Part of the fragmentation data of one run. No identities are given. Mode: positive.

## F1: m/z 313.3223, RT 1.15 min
vs > 60 %: 257.2508, 295.1462
s 25–60 %: 123.1315, 147.0651, 205.0124, 213.1421, 217.1419, 227.1042, 251.0962, 267.1423, 277.1210
m 5–25 %: 175.1343, 178.0843, 183.1138, 187.1345, 194.0843, 211.1499, 212.2093, 228.0563, 229.2655, 231.1676, 246.7447, 251.9892, 268.0111, 276.8994, 278.1152, 292.1476, 293.9578

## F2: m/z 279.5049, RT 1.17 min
vs > 60 %: 208.0363, 218.9777
s 25–60 %: 149.0835, 154.0823, 177.1107, 179.1811, 200.9578, 204.9740, 209.0847, 223.2108, 234.9560, 237.1719, 245.1440, 248.0546, 252.2492, 253.0842, 260.9642, 261.1413, 261.8700, 262.9868
m 5–25 %: 114.1433, 121.0724, 147.0807, 151.1367, 161.0745, 165.1144, 262.0522, 263.2164

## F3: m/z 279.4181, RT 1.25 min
vs > 60 %: 219.0548, 261.1284
s 25–60 %: 208.0525, 236.0786, 263.2288
m 5–25 %: 113.9670, 121.1420, 133.1056, 148.8687, 149.0776, 158.9903, 161.1711, 175.1753, 179.1466, 181.1227, 184.0534, 191.1140, 201.0753, 201.9593, 215.0842, 220.1814, 223.2131, 233.1260, 234.8602, 243.1707, 245.1782, 252.0061, 276.8149

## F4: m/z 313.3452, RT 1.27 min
vs > 60 %: 267.1413
s 25–60 %: 161.1436, 184.9990, 225.0841, 228.0407, 239.1788, 251.1348, 253.1765, 257.1678, 283.9476, 295.0768, 299.8668
m 5–25 %: 109.1416, 119.0727, 149.1306, 159.1779, 173.1622, 199.1778, 209.9594, 225.9188, 227.0933, 229.0554, 236.1157, 260.8657, 269.0217, 277.0165, 277.2249, 296.1236

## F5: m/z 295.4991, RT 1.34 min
vs > 60 %: 261.1603, 267.1948, 276.0330, 277.1605, 278.2737
s 25–60 %: 123.0756, 175.1063, 211.0794, 223.1272, 227.0219, 239.9600, 243.1141, 249.9768, 253.0478, 253.2903, 254.1788, 263.9602, 272.7719, 274.1757, 276.8788, 277.9564
m 5–25 %: 156.0217, 167.1151, 236.1121, 253.7722, 263.1155, 266.2717, 293.7377

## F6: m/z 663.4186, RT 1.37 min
vs > 60 %: 551.2365, 607.2931
s 25–60 %: 608.3338
m 5–25 %: 495.1968, 496.2509, 552.2267, 552.3651, 582.7596, 617.6169
w ≤ 5 %: 383.0533, 495.4180, 553.2177, 557.3038, 590.3939, 603.0276, 605.7614, 617.0198, 628.5070, 631.3344, 632.6385, 640.0560, 641.7106, 645.6205, 645.9109, 647.1801

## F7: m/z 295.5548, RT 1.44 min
vs > 60 %: 211.2450, 261.8655, 267.2059, 275.8321, 277.1826, 277.9667
s 25–60 %: 155.9281, 168.2091, 169.1035, 173.1659, 223.0133, 224.0844, 225.0710, 237.9826, 239.1539, 252.0346, 253.0928, 260.0844, 264.1017, 266.3113, 276.8918, 278.2901, 278.9996
m 5–25 %: 156.1229, 165.0841, 167.0983, 191.0843, 272.7799

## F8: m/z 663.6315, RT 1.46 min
vs > 60 %: 607.2890
s 25–60 %: 551.2614, 608.2819
m 5–25 %: 495.2274, 552.2938, 607.6566, 609.2577
w ≤ 5 %: 334.1808, 496.2485, 506.1135, 549.2927, 553.0792, 589.0840, 590.1010, 616.2045, 632.2192, 641.3347, 647.3959

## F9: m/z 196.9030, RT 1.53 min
vs > 60 %: 156.1006
s 25–60 %: 166.9973, 177.0731
m 5–25 %: 139.0223, 140.0841, 150.9891, 156.8978, 166.0544
w ≤ 5 %: 169.9854

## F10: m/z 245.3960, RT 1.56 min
vs > 60 %: 120.1241, 217.0518
s 25–60 %: 189.0402
m 5–25 %: 121.0863, 129.0840, 134.0846, 149.0840, 149.9901, 154.1198, 155.9593, 166.1779, 172.1780, 173.1814, 176.1819, 185.1779, 186.9382, 187.9907, 201.2453, 203.9448, 204.8967, 208.0846, 218.1781, 221.8967, 225.9319, 227.1182, 228.0441, 228.1776, 229.0849

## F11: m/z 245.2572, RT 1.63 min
vs > 60 %: 120.1432, 217.0078
s 25–60 %: 227.0844, 229.0533
m 5–25 %: 116.0320, 149.0856, 173.0654, 184.1766, 186.2099, 187.1780, 190.2091, 204.0499, 204.7747, 213.0531, 213.9573, 224.1159, 224.8968, 225.9272, 226.2572, 227.9942, 235.9891
w ≤ 5 %: 176.9566, 227.8362

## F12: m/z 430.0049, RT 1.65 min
vs > 60 %: 310.1397, 384.1216, 402.4197
s 25–60 %: 311.1298, 338.0453, 385.1354, 400.0293, 402.9901, 412.2638
m 5–25 %: 220.0320, 230.1542, 293.0436, 297.9632, 339.0320, 340.0226, 380.7093, 387.2897, 392.8533, 401.3947, 402.1315, 404.0588, 404.8055, 405.3203, 408.8052, 411.3123, 413.2379, 419.0225, 423.8046

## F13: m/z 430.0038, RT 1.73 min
vs > 60 %: 310.0579, 385.1355, 402.2457, 412.7389
s 25–60 %: 268.0329, 298.0648, 311.0880, 313.1917, 334.0242, 335.4117, 336.1881, 338.1290, 370.2512, 384.0474, 388.2018, 391.3033, 403.0556, 403.7599, 404.0241, 411.2041, 412.1255, 413.0565, 421.1468, 425.1858
m 5–25 %: 161.0671, 261.8965, 385.6788, 400.9493

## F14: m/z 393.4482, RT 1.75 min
vs > 60 %: 268.1362, 371.1320, 376.2483
s 25–60 %: 265.1482, 269.1640, 279.1778, 318.0541, 320.8342, 335.1957, 352.0891, 369.9148, 372.7520, 375.7022
m 5–25 %: 145.1256, 208.0531, 239.1834, 241.0987, 251.1427, 265.9593, 267.2283, 278.0209, 282.9084, 346.8555, 357.1484, 371.9624, 375.2366, 378.1191, 386.1947

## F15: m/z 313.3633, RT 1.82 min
vs > 60 %: 267.1225
s 25–60 %: 109.0667, 159.0931, 211.1571, 229.1927, 253.0397, 257.1975, 277.2015, 294.0403, 295.2108
m 5–25 %: 107.1091, 123.0482, 157.1030, 171.1706, 191.0099, 197.0338, 205.9038, 213.1849, 217.1138, 227.1244, 231.1713, 240.3031, 243.0840, 253.8976, 267.2578, 289.7092, 291.9904, 292.8932

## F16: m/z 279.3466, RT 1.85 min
vs > 60 %: 219.0621
s 25–60 %: 149.0350, 177.1329, 179.0076, 204.8787, 210.0531, 220.0339, 243.1171, 257.8940, 259.7261, 261.2299, 262.0695, 263.2264, 263.9471
m 5–25 %: 121.0588, 146.9919, 154.0219, 179.8654, 200.8655, 220.9343, 232.0844, 234.8965, 235.8321, 236.2725, 238.8344, 244.0834, 250.1483, 275.0219

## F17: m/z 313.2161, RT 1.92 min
vs > 60 %: 267.2150
s 25–60 %: 238.9650, 293.9329, 295.1224
m 5–25 %: 135.1523, 137.0863, 149.0529, 155.1779, 165.1714, 173.1304, 199.1779, 203.0848, 221.0329, 225.0219, 227.2026, 228.1703, 229.1107, 233.7407, 243.1572, 252.9584, 257.1754, 276.0250, 277.1492, 285.1779, 286.0096, 287.9601, 291.8819, 295.9918

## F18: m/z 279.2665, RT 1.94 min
vs > 60 %: 219.0385
s 25–60 %: 187.0042
m 5–25 %: 107.1158, 119.0729, 133.0554, 134.1154, 164.1351, 166.9482, 173.1758, 175.9906, 204.1128, 204.8672, 216.1150, 220.1049, 230.0217, 231.1155, 231.9594, 234.0219, 235.8794, 236.2443, 239.0592, 252.8662, 257.8345, 261.0741, 263.9669, 266.7403, 266.9655, 276.7718

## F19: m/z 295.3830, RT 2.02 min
vs > 60 %: 239.1569, 250.0625, 264.1682, 277.1575, 278.0258
s 25–60 %: 103.1155, 188.9539, 198.1176, 199.0846, 209.1154, 211.1104, 232.1197, 237.1149, 243.0218, 252.0836, 252.9777, 253.2386, 259.0217, 273.8994, 276.0125, 278.3116
m 5–25 %: 122.9591, 126.8967, 144.8968, 180.9595, 234.8343, 253.9073, 270.0843

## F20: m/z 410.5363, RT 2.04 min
vs > 60 %: 381.9852, 383.0228
s 25–60 %: 190.0577, 283.1219
m 5–25 %: 162.0031, 217.0878, 240.8023, 257.1468, 274.1155, 284.1716, 285.3030, 289.0181, 289.9977, 308.2513, 336.1057, 338.1350, 346.1781, 350.8659, 362.9291, 363.9440, 374.2305, 384.0613, 387.3537, 390.9816, 393.0402, 393.9185, 394.2473, 395.3115

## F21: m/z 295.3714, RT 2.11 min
vs > 60 %: 239.1368, 253.2140, 277.1192, 278.1149
s 25–60 %: 107.1327, 153.0004, 195.1302, 211.0198, 223.0865, 227.1784, 232.1154, 246.0551, 251.2280, 259.0220, 264.0209, 268.2306, 270.8233, 274.9174, 276.1469, 289.8340
m 5–25 %: 135.1784, 192.1156, 196.8971, 216.0219, 237.1565, 250.1035, 281.9872, 293.0846

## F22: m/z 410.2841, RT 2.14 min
vs > 60 %: 190.0388, 283.1648, 381.9369
s 25–60 %: 162.0986, 289.1364, 382.9869, 388.9159, 393.2189, 393.8989, 399.9012
m 5–25 %: 212.1478, 249.0136, 256.2407, 301.9882, 304.9915, 307.3666, 334.0976, 343.8020, 348.0373, 350.7741, 352.8344, 365.0431, 370.0835, 380.9405, 385.9853, 388.3171, 391.2473, 392.1307

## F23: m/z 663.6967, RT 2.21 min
vs > 60 %: 551.2280, 607.2787
s 25–60 %: 552.2996, 608.2721
m 5–25 %: 495.2658, 515.3353, 521.2793, 551.9945, 578.8351, 587.9510, 607.5127, 609.2933, 615.9879, 617.0189, 639.8343, 647.2515
w ≤ 5 %: 495.0792, 496.2687, 520.7410, 527.2057, 542.9314, 553.3141, 571.8313, 617.8535, 618.0222, 634.6049, 640.1517, 654.3387

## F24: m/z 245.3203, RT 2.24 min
vs > 60 %: 120.1031, 217.0638
s 25–60 %: 221.9332, 227.1089, 236.8929
m 5–25 %: 106.0186, 131.0845, 131.8655, 132.1481, 138.0207, 150.0532, 160.0516, 161.0519, 172.8361, 173.9546, 185.9596, 187.1982, 198.0527, 199.0547, 202.8654, 204.9168, 213.0214, 218.2119, 218.7830, 225.9990, 228.0220, 228.9961, 242.0531

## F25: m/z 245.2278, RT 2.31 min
vs > 60 %: 217.1558
s 25–60 %: 218.1993, 225.9319
m 5–25 %: 103.0526, 120.0293, 138.0843, 143.8645, 145.9284, 148.0212, 151.0216, 154.9279, 183.1781, 186.8706, 187.2113, 188.9910, 200.7714, 203.7959, 213.9281, 215.1160, 216.1515, 225.1155, 227.2715, 228.1717
w ≤ 5 %: 107.0825, 161.1786, 199.1447, 241.8343

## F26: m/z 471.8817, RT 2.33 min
vs > 60 %: 445.2260
s 25–60 %: 310.1037, 424.8389, 444.1394, 444.9459, 450.2981, 454.0347
m 5–25 %: 183.9897, 207.0666, 234.0491, 254.1013, 262.0351, 308.1235, 309.8859, 313.0823, 315.7741, 317.2511, 396.2388, 411.0247, 426.9292, 430.1763, 434.1617, 442.1800, 449.0840, 449.7509, 452.7996, 463.3458, 469.4937

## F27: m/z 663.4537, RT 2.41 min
vs > 60 %: 551.2606, 607.2811
s 25–60 %: 552.2563, 608.2659
m 5–25 %: 334.1036, 336.0533, 495.2070, 496.2664, 553.2152, 584.8030, 589.1415, 596.7122, 599.1156, 601.8262, 607.5303, 609.2856, 610.2405, 615.8107, 617.0262, 617.9422, 631.8681, 633.9292, 645.0328, 646.9147, 648.4916, 648.8370, 653.6808
w ≤ 5 %: 552.8080

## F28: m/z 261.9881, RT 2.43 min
vs > 60 %: 157.9356, 234.0196, 234.9814
s 25–60 %: 175.9227, 189.9195, 193.8684, 217.9693, 221.9890, 233.0210, 235.9711, 243.0223
m 5–25 %: 130.0203, 158.9421, 161.0534, 170.0999, 171.9926, 177.0173, 191.8432, 193.1397, 203.9598, 206.9315, 215.9730, 216.1180, 217.1111, 222.9857, 231.9785, 233.2798, 246.1027

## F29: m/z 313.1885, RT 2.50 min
vs > 60 %: 227.1191, 267.2473, 295.1298
s 25–60 %: 159.1517, 199.2096, 243.1140, 252.1389, 253.1083, 254.1262, 257.2222, 268.1561, 294.8892
m 5–25 %: 155.0826, 161.0721, 169.0877, 174.1470, 187.1105, 197.1704, 206.0333, 211.1215, 213.0820, 221.1156, 238.1466, 238.9910, 256.1466, 259.9906, 269.8032, 297.0530

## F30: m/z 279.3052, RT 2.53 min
vs > 60 %: 205.0020, 219.0752, 234.9552, 245.1540
s 25–60 %: 135.1156, 151.9593, 153.0907, 161.2113, 166.9684, 170.0216, 176.0309, 182.0629, 187.0481, 202.1114, 207.9575, 208.1563, 215.8345, 220.1301, 242.1912, 242.9596, 248.0842, 249.0317, 259.9659, 261.2773, 261.8652, 262.1101
m 5–25 %: 133.0814, 200.9971

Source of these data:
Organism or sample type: Fungi
MS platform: amaZon X
Preparation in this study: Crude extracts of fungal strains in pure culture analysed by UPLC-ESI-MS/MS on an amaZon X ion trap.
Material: crude extract of pure fungal culture
Setting: root endosphere isolate
Method: UPLC-ESI-MS/MS, amaZon X
Dataset: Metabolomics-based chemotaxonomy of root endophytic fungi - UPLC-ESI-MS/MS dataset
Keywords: Endophytes, Fungi
Repository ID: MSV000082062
